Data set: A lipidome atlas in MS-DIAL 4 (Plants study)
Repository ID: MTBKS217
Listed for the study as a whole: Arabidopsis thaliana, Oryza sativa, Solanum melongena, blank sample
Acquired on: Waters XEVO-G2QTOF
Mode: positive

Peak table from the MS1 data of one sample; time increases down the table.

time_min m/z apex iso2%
2.37 311.293 3.7e2 -
2.39 296.258 2.3e3 -
2.39 171.136 3.7e2 -
2.40 418.339 6.1e2 -
2.40 743.428 5.7e2 -
2.40 399.320 3.4e2 -
2.42 620.440 1.6e3 -
2.42 271.273 1.1e3 -
2.42 139.041 6.4e2 -
2.42 269.247 3.0e2 -
2.42 118.081 2.9e2 -
2.43 623.407 1.9e3 -
2.43 197.002 7.0e2 -
2.43 620.423 6.6e2 -
2.43 792.500 4.1e2 -
2.43 118.087 4.1e2 -
2.45 814.528 7.3e2 -
2.45 182.982 5.5e2 -
2.45 796.488 4.3e2 -
2.45 187.133 3.6e2 -
2.45 639.384 3.5e2 -
2.46 790.521 1.7e3 -
2.46 761.482 1.7e3 -
2.46 783.474 1.3e3 -
2.46 660.465 7.5e2 -
2.46 171.152 6.8e2 -
2.46 1413.123 6.1e2 -
2.46 285.219 6.1e2 -
2.48 149.928 9.5e2 -
2.48 796.529 9.1e2 -
2.48 213.185 3.2e2 -
2.49 806.527 1.7e3 -
2.49 602.328 8.0e2 -
2.49 1064.582 6.3e2 -
2.49 1059.585 4.8e2 -
2.49 630.463 3.9e2 -
2.52 678.468 2.5e3 -
2.52 1059.835 1.0e3 -
2.52 129.103 8.4e2 -
2.52 794.495 5.9e2 -
2.52 337.254 2.8e2 -
2.55 271.275 1.9e3 -
2.58 617.422 2.7e3 -
2.58 167.108 1.6e3 -
2.58 637.422 1.1e3 -
2.58 582.405 6.2e2 -
2.58 547.395 4.9e2 -
2.58 584.354 4.7e2 -
2.58 658.397 3.7e2 -
2.58 690.472 3.6e2 -
2.58 625.447 2.8e2 -
2.61 617.414 2.1e3 -
2.61 1060.584 6.5e2 -
2.61 600.283 6.0e2 -
2.61 823.541 3.7e2 -
2.64 1044.555 2.6e3 -
2.64 1077.218 2.2e3 -
2.64 1077.564 2.0e3 -
2.64 1044.310 1.9e3 -
2.64 757.453 1.5e3 -
2.64 270.280 1.1e3 -
2.64 568.427 7.8e2 -
2.67 788.522 8.8e2 -
2.67 825.566 3.9e2 -
2.67 392.278 3.1e2 -
2.69 783.462 2.0e3 -
2.69 762.495 1.3e3 -
2.69 809.548 8.6e2 -
2.69 643.476 5.2e2 -
2.69 1413.100 5.1e2 -
2.71 1045.060 1.3e3 -
2.71 1012.555 1.2e3 -
2.71 1045.315 1.1e3 -
2.71 1078.898 4.3e2 -
2.73 445.377 2.5e3 -
2.73 602.331 2.5e3 -
2.73 1007.797 2.4e3 -
2.73 970.609 2.3e3 -
2.73 1040.557 2.2e3 -
2.73 1040.303 1.9e3 -
2.73 1077.238 1.6e3 -
2.73 761.473 1.4e3 -
2.73 1008.299 1.4e3 -
2.73 1012.301 1.3e3 -
2.73 601.175 1.3e3 -
2.73 1077.911 1.3e3 -
2.73 968.591 1.1e3 -
2.73 1041.071 1.0e3 -
2.73 1045.559 6.3e2 -
2.73 1343.040 5.2e2 -
2.75 600.339 1.5e3 -
2.75 391.280 1.3e3 -
2.75 900.602 8.3e2 -
2.75 792.520 8.1e2 -
2.75 566.380 6.4e2 -
2.76 795.526 1.2e3 -
2.76 199.170 4.1e2 -
2.77 566.407 1.0e3 -
2.77 821.527 5.8e2 -
2.77 581.397 5.5e2 -
